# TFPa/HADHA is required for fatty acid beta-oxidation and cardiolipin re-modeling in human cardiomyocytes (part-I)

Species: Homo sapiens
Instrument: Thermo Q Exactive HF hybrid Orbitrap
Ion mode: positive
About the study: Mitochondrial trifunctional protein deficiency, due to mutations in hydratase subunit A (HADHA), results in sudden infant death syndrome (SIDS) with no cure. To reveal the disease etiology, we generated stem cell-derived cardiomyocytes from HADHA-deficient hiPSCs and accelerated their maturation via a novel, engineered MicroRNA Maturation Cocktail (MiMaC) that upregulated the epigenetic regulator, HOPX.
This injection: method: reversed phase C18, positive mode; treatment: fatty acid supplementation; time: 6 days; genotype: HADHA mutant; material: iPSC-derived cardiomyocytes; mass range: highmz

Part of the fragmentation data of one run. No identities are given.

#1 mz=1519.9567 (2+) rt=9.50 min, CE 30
100.258 4
157.498 5
158.380 5
182.855 5
260.929 7
278.940 21
300.923 6
304.196 23
441.094 5
461.205 9
463.217 17
597.192 22
599.212 42
619.178 18
621.196 19
901.431 100
902.420 5
1412.935 6
1519.951 86

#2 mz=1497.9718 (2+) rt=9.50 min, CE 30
81.070 19
93.070 6
95.085 18
97.101 5
121.101 5
198.975 25
274.971 5
278.940 91
296.952 31
304.192 8
304.233 6
356.567 4
461.202 4
463.219 7
599.205 6
601.518 45
743.457 15
799.485 6
879.454 33
897.463 74
1497.974 100
1835.695 4

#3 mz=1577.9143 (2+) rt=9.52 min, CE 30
73.030 12
75.661 11
114.842 12
121.048 13
131.506 12
184.287 12
247.977 12
278.942 15
304.201 53
599.214 61
621.193 13
901.432 100
969.263 14
1291.993 14
1519.940 72
1577.901 29

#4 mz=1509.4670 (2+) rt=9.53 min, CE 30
95.085 19
198.974 26
278.942 100
296.952 21
304.206 87
463.221 28
597.194 21
599.211 51
601.519 57
879.451 27
897.459 51
898.452 23
901.426 79
902.431 19
1254.787 19
1497.951 24
1498.967 30
1519.936 81
1520.928 31
2028.675 16
2206.809 17
2660.748 18

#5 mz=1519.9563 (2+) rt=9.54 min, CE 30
100.156 3
168.877 3
198.975 4
260.931 8
278.941 17
300.924 8
304.213 9
461.205 8
463.219 12
597.198 21
599.211 35
619.178 9
621.191 20
799.489 9
879.455 8
899.422 7
901.434 100
903.447 6
919.441 3
1217.743 7
1239.724 8
1519.955 91

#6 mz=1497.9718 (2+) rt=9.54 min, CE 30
81.070 17
83.085 7
95.085 15
97.101 7
109.102 8
123.117 4
198.974 35
260.931 4
274.970 4
278.941 94
296.952 39
304.195 5
304.231 4
461.206 10
463.224 11
599.211 3
601.518 51
743.460 18
879.452 34
897.463 66
899.477 4
1497.975 100

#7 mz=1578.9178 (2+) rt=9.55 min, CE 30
146.531 12
169.700 12
173.173 12
201.918 11
244.315 11
278.939 19
300.921 14
304.187 21
304.228 31
432.258 12
500.094 12
536.223 13
597.193 23
599.209 48
621.194 13
712.987 12
859.658 11
901.437 78
902.436 54
1520.963 80
1578.912 100
2438.602 16

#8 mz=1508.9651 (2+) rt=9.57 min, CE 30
95.085 13
163.491 11
198.974 18
278.940 100
296.951 25
304.205 66
597.199 14
599.208 44
601.516 62
621.195 14
714.139 16
799.489 13
879.452 49
897.455 67
901.427 95
902.427 48
903.449 18
1357.846 11
1497.949 65
1498.972 22
1519.954 75
1520.929 49

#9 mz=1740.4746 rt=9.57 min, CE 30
73.047 30
91.057 88
167.055 20
203.582 11
225.043 21
239.095 19
285.009 78
299.062 88
304.198 20
304.231 14
355.069 100
356.070 40
359.027 92
360.028 20
361.026 13
371.100 37
373.079 10
429.087 17
536.655 10
650.139 10
701.375 11
1576.978 11

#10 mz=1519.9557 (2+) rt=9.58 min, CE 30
168.878 3
198.975 3
260.930 4
278.940 19
300.922 12
304.215 11
340.955 3
461.203 9
463.222 15
597.197 23
599.210 32
619.177 10
621.194 16
711.119 3
799.481 9
899.411 10
901.434 82
902.429 3
903.448 12
1237.692 4
1239.714 4
1519.953 100

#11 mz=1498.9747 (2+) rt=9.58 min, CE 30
81.070 18
83.085 5
95.085 16
109.101 10
121.101 8
123.117 5
142.948 5
198.975 39
278.940 100
296.951 39
304.227 9
461.203 5
463.219 11
601.516 38
602.526 24
743.454 9
744.464 5
879.443 16
880.449 18
897.461 32
898.467 34
1498.981 76

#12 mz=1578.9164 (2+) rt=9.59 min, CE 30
108.710 15
118.002 17
149.183 17
159.077 19
304.208 86
463.218 24
597.202 19
599.213 62
602.190 19
628.994 16
711.137 24
901.427 100
902.433 95
990.596 24
1520.940 68
1578.904 95
1796.822 20

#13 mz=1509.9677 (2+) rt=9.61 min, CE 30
105.181 16
167.964 17
264.408 18
278.941 100
296.950 19
304.193 51
304.234 33
368.605 16
382.668 18
395.815 16
410.567 16
463.220 19
487.100 20
599.212 33
711.178 22
901.434 60
902.432 22
1498.970 36
1520.959 35
1521.963 19
1981.690 18
2841.894 19

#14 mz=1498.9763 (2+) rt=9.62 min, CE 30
81.070 11
95.086 12
97.101 5
109.101 5
124.938 4
198.974 28
278.940 71
296.950 32
304.196 17
461.201 6
599.497 7
601.519 34
602.517 23
712.660 8
743.454 7
879.444 18
880.453 12
897.460 33
898.453 29
1498.973 100
1937.447 4
2868.662 4

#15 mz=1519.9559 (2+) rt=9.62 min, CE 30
77.757 3
198.974 5
278.940 16
300.923 11
304.224 7
461.203 6
463.218 12
597.196 25
599.212 34
619.175 14
621.194 23
728.234 3
799.484 4
879.433 3
899.408 13
901.433 100
903.455 5
998.550 3
1217.713 6
1239.686 12
1519.960 92
2733.053 3

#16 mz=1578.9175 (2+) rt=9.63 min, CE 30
300.922 21
304.217 100
337.641 21
901.434 37
902.428 32
1300.668 22
1520.944 72
1578.902 77
1622.774 31
2313.375 23

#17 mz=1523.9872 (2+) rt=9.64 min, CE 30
74.398 8
81.070 11
95.085 13
114.024 8
198.974 39
202.303 9
263.238 10
278.941 98
296.952 54
304.206 43
461.203 12
599.504 9
627.526 9
629.551 9
724.901 10
897.461 15
923.479 11
925.486 12
961.537 9
1523.999 100
2615.618 9

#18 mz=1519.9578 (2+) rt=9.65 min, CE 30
91.025 5
198.974 6
260.928 6
278.940 20
300.924 6
304.201 28
461.203 10
463.222 18
597.195 39
599.211 51
621.193 26
799.481 9
812.692 5
879.477 7
899.417 9
901.436 90
903.442 6
1237.680 6
1239.719 8
1519.951 100
2746.486 7
2882.911 6

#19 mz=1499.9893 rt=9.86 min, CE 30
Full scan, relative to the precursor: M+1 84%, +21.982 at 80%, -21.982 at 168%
95.086 13
198.975 53
278.941 100
296.951 20
304.190 20
304.230 20
307.720 12
463.221 20
601.516 18
603.532 23
626.212 11
745.470 12
790.391 11
879.450 38
881.470 17
897.453 54
899.476 59
1499.995 97

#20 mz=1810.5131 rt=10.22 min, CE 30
79.174 6
304.199 22
438.502 7
446.880 7
577.517 7
599.504 8
647.509 8
709.738 7
805.207 6
858.789 8
877.722 10
903.732 79
904.743 74
929.753 94
930.756 100
955.766 13
956.777 9

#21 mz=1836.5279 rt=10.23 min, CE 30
85.328 5
87.023 5
90.791 6
152.485 6
293.733 5
304.223 17
599.497 6
616.285 5
647.498 6
711.123 6
903.725 18
904.728 22
929.758 93
930.761 100
955.771 34
956.772 42
1350.249 5
1570.340 6

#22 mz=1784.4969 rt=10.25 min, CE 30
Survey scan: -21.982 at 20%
84.074 10
85.636 8
197.117 10
302.645 9
304.197 21
340.553 9
341.354 9
711.120 10
877.724 29
878.724 16
903.748 96
904.742 100
929.753 32
930.758 45

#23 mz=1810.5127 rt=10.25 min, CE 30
81.070 6
86.001 6
90.008 5
170.137 5
304.195 24
621.484 7
647.498 8
648.500 9
903.736 76
904.743 81
929.756 96
930.762 100
955.766 12
988.162 6
1201.238 8

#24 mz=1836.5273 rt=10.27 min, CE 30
78.846 4
85.968 4
133.802 5
175.987 4
304.190 15
304.231 10
364.659 5
498.476 5
647.498 5
713.997 5
714.133 5
903.738 19
904.743 21
929.756 89
930.758 100
955.761 25
956.769 26
1083.162 5

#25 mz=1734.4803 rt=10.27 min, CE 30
94.955 8
98.313 7
304.196 34
485.347 9
713.971 10
827.709 8
903.735 26
904.734 31
929.755 87
930.758 100
956.778 8

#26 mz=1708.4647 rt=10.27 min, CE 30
87.359 10
139.598 9
154.316 10
259.082 11
304.207 46
357.292 10
673.395 10
828.715 20
903.734 52
904.739 100
929.750 40
930.751 44
1031.010 12

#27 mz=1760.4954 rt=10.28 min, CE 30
304.199 24
312.928 7
672.179 7
711.141 10
758.315 7
853.726 12
854.724 31
929.759 100
930.763 87
955.781 61
956.779 56
1072.599 9

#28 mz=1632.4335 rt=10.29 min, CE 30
125.392 20
304.217 98
353.849 15
370.245 14
713.899 31
827.703 84
828.707 100
971.372 16
1220.190 22

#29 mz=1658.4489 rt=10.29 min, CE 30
72.307 14
72.919 16
74.713 12
94.586 11
119.921 12
217.014 13
290.607 14
304.208 67
711.106 14
827.705 54
828.706 77
853.728 95
854.728 100
1083.629 13
1561.958 14
1570.692 15

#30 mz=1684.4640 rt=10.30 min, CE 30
123.437 8
151.400 9
325.265 8
783.399 9
827.711 19
828.717 11
853.729 100
854.727 99
879.737 34
880.745 19

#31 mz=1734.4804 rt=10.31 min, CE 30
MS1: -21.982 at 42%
76.483 6
83.661 9
97.323 7
125.142 6
144.412 8
148.972 7
203.961 7
304.229 22
593.666 7
711.187 7
827.700 7
903.733 38
904.738 44
929.755 88
930.764 100
1202.726 9
1371.981 8
1444.316 11

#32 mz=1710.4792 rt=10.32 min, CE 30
76.274 5
89.489 5
95.085 6
100.404 5
114.326 6
304.212 36
597.480 14
853.725 72
854.732 61
879.740 100
880.740 85
905.747 7
906.740 8
995.331 7
1569.983 8

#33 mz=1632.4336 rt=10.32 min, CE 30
74.472 18
88.280 15
133.834 16
142.589 14
205.007 15
233.544 16
284.219 16
304.202 100
413.772 16
714.100 32
827.703 86
828.706 70

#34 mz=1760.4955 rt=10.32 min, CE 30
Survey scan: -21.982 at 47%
75.972 6
83.799 5
89.260 6
105.349 7
118.311 6
133.273 6
202.337 7
304.209 36
347.163 6
493.151 7
548.053 7
651.533 8
853.722 9
854.718 14
879.734 8
903.732 8
904.736 11
929.758 84
930.759 100
955.774 14
956.773 28

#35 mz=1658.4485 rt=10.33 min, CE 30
89.393 8
118.615 6
154.529 7
158.524 8
185.768 7
189.589 8
199.240 7
215.147 7
283.126 7
304.192 16
335.392 7
571.468 9
827.701 67
828.713 50
853.723 76
854.730 100
1450.441 8

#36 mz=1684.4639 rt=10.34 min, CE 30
71.086 3
81.070 5
83.085 3
95.086 4
102.417 2
297.888 2
304.206 14
332.265 3
571.465 3
575.505 5
576.511 3
597.486 5
599.104 2
599.499 3
713.992 3
827.713 18
828.705 14
853.726 99
854.551 4
854.728 100
879.741 31
880.742 39

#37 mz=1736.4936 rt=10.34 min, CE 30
81.070 2
95.085 6
97.745 3
97.857 3
164.205 2
208.777 2
240.399 2
304.206 7
575.502 3
597.482 3
598.486 2
623.500 3
624.506 3
626.514 2
853.735 14
853.888 2
854.728 13
879.739 94
880.743 100
905.754 29
906.569 2
906.761 28

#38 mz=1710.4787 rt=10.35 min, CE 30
81.070 5
83.086 3
94.966 2
95.085 8
97.745 3
97.857 2
109.101 2
304.189 4
304.231 3
575.503 6
577.517 3
597.486 8
598.490 3
599.501 5
601.520 2
827.712 2
853.726 72
854.728 64
879.742 99
880.743 100
905.754 6
906.763 8

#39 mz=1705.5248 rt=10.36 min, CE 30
81.070 24
95.085 27
121.101 14
142.669 15
204.466 14
304.199 83
393.541 15
549.482 18
575.505 100
576.508 52
577.519 30
601.516 51
602.515 16
612.769 16
644.360 15
713.995 20
1077.179 15

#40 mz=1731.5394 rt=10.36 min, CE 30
72.641 11
81.070 41
95.085 48
95.516 11
97.101 13
102.928 10
109.101 13
144.024 11
304.198 30
445.170 11
575.506 100
576.503 43
577.519 82
578.521 18
601.517 80
602.518 51
603.532 19
638.763 10
854.065 11
1057.116 12

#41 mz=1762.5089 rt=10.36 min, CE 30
81.070 8
83.086 2
95.085 11
100.636 3
100.748 3
109.101 3
181.967 2
304.198 11
592.603 2
597.485 4
601.517 10
602.520 4
623.500 17
624.507 8
625.515 4
713.954 4
879.741 76
880.743 79
905.756 100
906.760 100
930.747 2
1465.750 2

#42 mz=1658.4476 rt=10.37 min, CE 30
78.754 14
140.329 13
234.943 17
245.877 16
304.203 100
470.283 16
480.974 15
714.194 21
827.696 23
853.721 75
854.731 58
952.437 16
1236.371 18

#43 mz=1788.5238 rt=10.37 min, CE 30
81.070 5
136.127 3
304.211 17
321.799 3
403.396 4
433.537 4
437.618 4
623.499 7
624.501 4
625.521 4
711.171 4
905.578 5
905.758 89
906.760 100
930.760 5
1459.858 4

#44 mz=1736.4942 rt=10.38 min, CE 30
81.070 6
95.085 6
97.745 4
109.101 4
304.187 3
304.230 5
575.506 7
577.518 4
597.484 10
598.487 5
599.500 5
601.517 2
602.530 3
623.502 10
624.502 5
625.515 2
853.724 22
854.730 18
879.741 100
880.744 95
905.755 37
906.758 43

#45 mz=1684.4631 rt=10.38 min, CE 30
95.085 5
98.091 5
111.054 5
118.111 5
121.340 5
145.488 4
165.832 5
304.220 23
827.704 7
828.708 8
853.723 100
854.728 99
879.734 31
880.751 38

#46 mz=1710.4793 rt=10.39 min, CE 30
71.086 3
81.070 3
83.086 3
95.085 8
97.101 2
97.745 3
97.857 2
267.362 2
304.209 9
575.502 8
577.511 3
597.480 4
598.489 3
827.708 2
853.726 71
854.554 3
854.729 65
879.549 4
879.740 88
880.744 100
905.748 10
906.750 9

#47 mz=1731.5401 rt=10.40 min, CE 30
81.070 24
81.080 14
83.002 14
94.230 16
95.085 20
257.439 15
304.201 97
315.053 23
527.815 16
575.501 100
577.521 29
601.517 92
602.531 19
714.107 17

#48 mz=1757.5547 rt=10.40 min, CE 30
83.085 14
95.085 15
96.583 12
98.588 12
109.101 11
121.068 12
121.101 16
187.737 12
304.210 55
571.750 15
575.501 15
577.518 22
601.518 100
602.519 47
603.531 24
604.539 21
1491.330 12

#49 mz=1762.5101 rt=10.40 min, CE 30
81.070 9
83.086 6
93.070 2
95.085 9
97.101 4
100.636 3
100.747 3
109.101 3
135.117 2
304.221 6
597.482 3
601.517 8
602.527 3
603.530 3
623.498 15
624.502 8
625.518 3
879.552 2
879.742 78
880.745 68
905.756 93
906.759 100

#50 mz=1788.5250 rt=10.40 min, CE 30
71.222 2
95.086 2
100.636 3
100.748 3
105.353 2
121.102 2
204.512 2
207.510 2
217.682 2
304.206 8
601.515 3
603.527 2
623.504 9
624.503 3
625.515 2
850.660 2
905.757 95
906.760 100
920.689 2
931.773 3
932.775 3

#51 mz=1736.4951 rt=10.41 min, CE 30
81.070 3
95.086 3
97.745 3
97.752 2
97.857 2
304.226 4
575.506 3
577.515 3
597.483 6
598.492 3
599.496 6
600.500 2
601.521 3
623.499 6
624.504 3
648.243 2
853.725 19
854.732 19
879.741 100
880.744 94
905.756 38
906.761 44

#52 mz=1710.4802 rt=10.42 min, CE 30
87.877 10
100.679 11
304.228 20
436.253 12
449.602 13
575.511 12
601.633 11
853.720 62
854.726 45
879.738 100
880.747 80
905.762 13
1041.850 14

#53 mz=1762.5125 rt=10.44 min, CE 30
81.069 5
90.143 5
106.560 5
217.550 5
304.182 8
304.227 23
328.490 5
359.724 5
554.547 6
599.502 5
623.491 5
706.856 5
714.000 4
879.737 77
880.741 72
905.759 98
906.760 100
931.762 7
932.765 6
960.471 5
982.415 5
1052.447 5

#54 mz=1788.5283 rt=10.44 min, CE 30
105.978 4
110.380 4
120.846 4
130.598 4
145.521 4
201.998 4
229.095 5
283.488 4
304.220 22
349.263 4
452.423 4
486.978 4
623.495 7
671.571 4
879.735 18
880.735 15
905.758 100
906.759 85
931.762 20
932.772 18
956.900 4
1123.375 4

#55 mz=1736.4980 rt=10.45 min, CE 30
75.904 10
107.414 12
110.406 11
128.642 10
150.903 10
304.205 65
330.789 11
418.931 12
477.531 12
682.018 11
698.465 11
708.160 12
853.723 18
854.732 23
877.411 13
879.739 100
880.748 95
905.747 69
906.748 62
1105.073 12
1445.768 12
1661.900 15

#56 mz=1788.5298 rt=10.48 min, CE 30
79.442 5
81.070 5
91.716 4
103.341 4
112.672 4
160.274 5
206.537 4
220.380 4
240.297 4
295.472 5
304.205 20
649.526 5
767.310 5
879.733 27
880.736 24
905.758 100
906.760 99
931.769 46
932.770 46
1128.057 5
1128.328 5
1535.356 5

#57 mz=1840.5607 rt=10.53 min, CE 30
73.414 6
81.069 7
95.086 8
304.189 14
304.231 32
655.474 7
714.161 11
814.360 7
905.752 16
906.732 9
931.775 96
932.776 100
957.779 34
958.781 36

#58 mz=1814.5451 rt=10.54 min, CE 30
81.070 10
89.598 7
161.023 8
229.326 8
300.394 8
304.200 37
508.124 8
746.982 7
905.751 62
906.763 79
931.771 100
932.773 86
957.785 13
958.779 13
1049.196 8

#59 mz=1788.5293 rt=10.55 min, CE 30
91.283 8
116.463 8
119.195 8
186.958 7
285.792 10
304.224 44
338.480 8
347.943 8
411.167 8
476.763 10
524.670 8
607.439 10
714.223 10
823.447 9
879.737 40
880.747 28
905.759 92
906.755 100
931.772 80
932.775 77
957.808 11
1376.620 11

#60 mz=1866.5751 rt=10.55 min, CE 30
81.070 7
142.122 7
187.663 6
304.202 29
482.732 7
655.556 7
675.533 11
931.767 84
932.767 81
952.857 8
957.786 95
958.790 100

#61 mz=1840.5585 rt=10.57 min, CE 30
71.220 4
76.446 4
81.070 5
93.070 5
95.086 7
119.634 5
126.410 4
261.114 5
264.039 5
304.218 22
331.859 5
675.537 5
720.588 4
905.764 40
906.754 26
931.773 94
932.774 100
957.790 58
958.783 65

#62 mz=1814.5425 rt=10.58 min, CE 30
73.538 3
79.042 3
81.070 6
83.086 3
86.248 3
95.086 5
121.101 3
304.195 11
323.215 3
405.802 4
478.157 3
649.516 5
650.516 4
714.186 3
879.738 10
880.741 11
905.758 77
906.759 79
931.771 92
932.776 100
957.782 27
958.786 16

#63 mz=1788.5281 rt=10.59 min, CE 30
77.276 2
95.086 3
109.101 4
145.304 3
148.740 3
243.646 3
290.682 3
304.195 11
304.231 3
304.314 3
599.498 3
623.503 4
649.518 6
679.594 3
711.018 3
879.737 24
880.735 21
905.755 100
906.759 81
931.773 34
932.775 32
